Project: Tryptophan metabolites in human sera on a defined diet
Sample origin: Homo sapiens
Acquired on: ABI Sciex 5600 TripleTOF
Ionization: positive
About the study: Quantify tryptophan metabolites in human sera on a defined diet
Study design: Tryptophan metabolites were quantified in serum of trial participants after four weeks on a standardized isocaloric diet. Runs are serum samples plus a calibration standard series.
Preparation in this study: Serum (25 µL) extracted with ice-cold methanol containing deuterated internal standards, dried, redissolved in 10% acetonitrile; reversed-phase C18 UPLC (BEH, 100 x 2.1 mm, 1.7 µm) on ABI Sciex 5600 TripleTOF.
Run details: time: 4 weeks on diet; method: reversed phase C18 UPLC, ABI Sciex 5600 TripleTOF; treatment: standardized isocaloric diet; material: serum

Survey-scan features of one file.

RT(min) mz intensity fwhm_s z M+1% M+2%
15.03 155.121 1.8e3 7 - - -
15.03 153.105 1.5e3 7 - - -
15.03 109.110 1.0e3 7 - - -
15.03 410.809 7.5e2 60 2 51 -
15.07 482.372 9.5e2 16 2 57 -
15.10 478.384 6.8e2 25 1 44 29
15.18 493.334 1.7e3 7 - - -
15.22 375.363 8.6e2 7 - - -
15.22 278.277 8.2e2 18 - - -
15.26 352.285 1.1e4 7 1 20 -
15.26 172.150 7.6e3 7 - - -
15.26 254.275 6.7e3 9 1 18 -
15.26 155.121 5.8e3 7 - - -
15.26 194.134 5.0e3 7 - - -
15.26 109.110 3.1e3 7 - - -
15.26 306.273 3.0e3 7 - - -
15.26 171.118 1.6e3 9 - - -
15.26 210.131 1.4e3 7 - - -
15.26 153.105 1.4e3 7 - - -
15.26 125.106 1.1e3 14 - - -
15.30 310.343 1.2e5 16 - - -
15.30 311.348 4.9e4 14 1 12 1
15.30 293.315 3.0e3 16 1 21 -
15.30 332.328 1.4e3 12 - - -
15.30 333.317 1.1e3 16 1 30 -
15.30 321.275 7.1e2 14 - - -
15.30 275.303 7.1e2 14 1 23 -
15.33 309.365 1.2e3 14 - - -
15.41 315.290 9.4e2 14 2 44 -
15.45 309.237 1.9e3 11 1 18 -
15.49 254.274 2.5e3 9 1 22 -
15.56 209.211 7.6e2 18 1 17 -
15.60 473.398 1.3e3 14 1 31 -
15.60 429.366 9.2e2 14 1 45 -
15.68 213.206 1.2e3 14 1 17 -
15.68 227.223 1.1e3 18 - - -
15.68 185.172 1.0e3 14 1 17 -
15.68 171.154 8.8e2 14 1 14 -
15.68 451.215 7.8e2 11 - - -
15.68 157.137 6.7e2 16 1 16 -
15.68 380.252 6.6e2 16 1 40 61
15.72 283.293 2.8e4 16 1 22 3
15.72 265.281 2.4e4 16 1 21 3
15.72 247.268 5.5e3 14 1 22 2
15.72 242.273 1.6e3 9 - - -
15.72 199.189 1.4e3 14 1 14 -
15.79 280.293 2.9e4 9 - - -
15.79 469.442 4.9e3 14 1 29 5
15.79 491.426 3.2e3 14 1 28 -
15.79 336.363 2.7e3 9 1 24 -
15.79 449.200 2.6e3 9 1 22 -
15.79 376.360 1.4e3 11 1 29 -
15.79 485.367 8.9e2 11 1 36 -
15.79 471.185 7.9e2 9 - - -
16.02 280.293 3.2e4 16 1 24 3
16.02 263.264 3.9e3 16 1 21 -
16.06 302.278 1.1e3 16 1 20 -
16.10 245.252 1.0e3 16 1 20 -
16.14 397.377 9.1e2 39 2 65 -
16.14 343.324 7.5e2 41 - - -
16.14 398.888 6.8e2 44 2 40 -
16.18 310.344 2.0e4 18 1 23 4
16.22 268.292 8.3e2 9 - - -
16.25 352.359 1.1e3 9 1 32 -
16.25 374.344 8.2e2 9 - - -
16.25 228.218 7.1e2 9 - - -
16.25 255.223 7.1e2 9 2 42 -
16.29 370.354 8.7e2 32 - - -
16.29 385.376 6.8e2 143 2 30 -
16.33 398.386 1.2e3 140 - - -
16.33 384.368 1.1e3 78 - - -
16.41 303.265 1.0e3 9 - - -
16.45 283.293 1.4e3 18 1 22 -
16.48 336.316 4.0e3 28 2 51 -
16.48 380.319 3.1e3 9 1 22 -
16.48 200.184 1.6e3 9 - - -
16.48 265.280 9.5e2 21 1 21 -
16.48 183.154 6.5e2 9 - - -
16.60 487.416 1.8e3 21 1 34 23
16.60 443.384 1.5e3 18 1 30 -
16.60 399.352 9.0e2 16 - - -
16.64 279.262 1.8e4 9 - - -
16.64 261.249 1.1e3 9 - - -
16.68 338.379 1.1e4 21 1 26 -
16.68 437.337 2.8e3 9 1 31 -
16.68 397.340 1.1e3 7 - - -
16.68 184.091 1.0e3 34 - - -
16.68 469.442 9.0e2 14 1 37 -
16.71 329.307 7.0e3 23 2 44 -
16.71 328.298 1.5e3 14 2 38 -
16.87 256.289 1.1e5 9 1 23 2
16.87 380.319 9.8e2 11 - - -
16.87 255.482 9.4e2 9 - - -
16.91 200.184 1.4e3 11 - - -
16.91 281.277 9.7e2 14 1 21 -
16.91 183.156 7.4e2 7 - - -
16.91 216.180 7.0e2 7 - - -
16.94 393.340 8.1e2 28 - - -
17.02 356.334 2.7e3 46 2 64 -
17.14 413.312 1.8e4 21 1 31 6
17.14 391.328 1.1e4 23 1 28 -
17.14 149.037 1.8e3 25 - - -
17.14 279.188 1.6e3 25 1 22 5
17.14 261.175 1.2e3 30 1 25 -
17.14 436.391 8.3e2 16 - - -
17.14 113.141 7.1e2 25 - - -
17.29 122.107 1.2e3 30 1 16 -
17.29 393.336 1.1e3 23 - - -
17.29 384.870 1.0e3 32 - - -
17.29 299.171 8.3e2 9 - - -
17.29 357.337 8.2e2 46 1 18 -
17.29 399.814 7.5e2 14 2 51 -
17.48 282.308 1.4e5 14 - - -
17.48 283.311 7.8e4 9 1 8 -
17.48 265.280 7.2e3 9 1 28 -
17.48 329.284 2.1e3 9 1 33 -
17.48 281.421 2.1e3 9 - - -
17.52 283.797 2.6e3 7 - - -
17.52 247.268 2.5e3 11 1 24 -
17.52 304.294 2.5e3 16 - - -
17.52 270.308 8.7e2 9 - - -
17.56 255.258 2.0e3 9 1 17 -
17.56 237.245 1.7e3 9 1 21 -
17.56 269.255 1.4e3 9 1 27 -
17.67 478.383 6.6e2 11 - - -
17.79 282.309 6.8e4 16 1 20 2
17.90 265.280 1.3e3 16 1 23 -
18.02 305.280 7.8e3 12 1 21 -
18.02 287.267 9.8e2 9 - - -
18.13 353.338 7.0e2 32 2 43 -
18.17 122.107 9.6e2 99 - - -
18.29 343.324 6.1e3 39 2 54 -
18.32 319.297 9.4e2 16 1 23 -
18.48 263.265 1.1e4 11 1 19 -
18.48 281.277 1.0e4 11 1 21 -
18.48 245.252 2.0e3 11 1 18 -
18.59 331.300 1.5e3 9 1 36 -
18.59 184.091 7.6e2 46 - - -
18.63 371.360 7.1e2 28 2 47 -
18.67 478.384 6.8e2 28 1 39 -
18.90 369.393 4.2e3 51 1 33 -
19.05 411.818 1.3e3 11 2 47 -
19.05 412.826 1.2e3 25 1 22 -
19.05 398.808 1.1e3 23 2 66 -
19.05 370.299 9.4e2 14 2 42 -
19.05 250.205 8.3e2 11 1 24 -
19.05 399.817 7.5e2 9 2 65 -
19.09 408.354 4.2e3 9 1 24 -
19.09 228.219 3.4e3 11 1 17 -
19.09 342.317 3.1e3 14 2 48 -
19.09 226.204 2.8e3 9 1 17 -
19.09 209.174 1.2e3 9 - - -
19.44 369.393 5.3e3 11 - - -
19.44 158.017 1.1e3 9 - - -
19.44 113.972 1.1e3 9 - - -
19.44 104.017 9.7e2 9 - - -
19.44 149.036 7.7e2 9 - - -
19.44 217.128 7.2e2 11 - - -
19.44 132.015 7.0e2 9 - - -
19.67 352.350 9.4e2 11 - - -
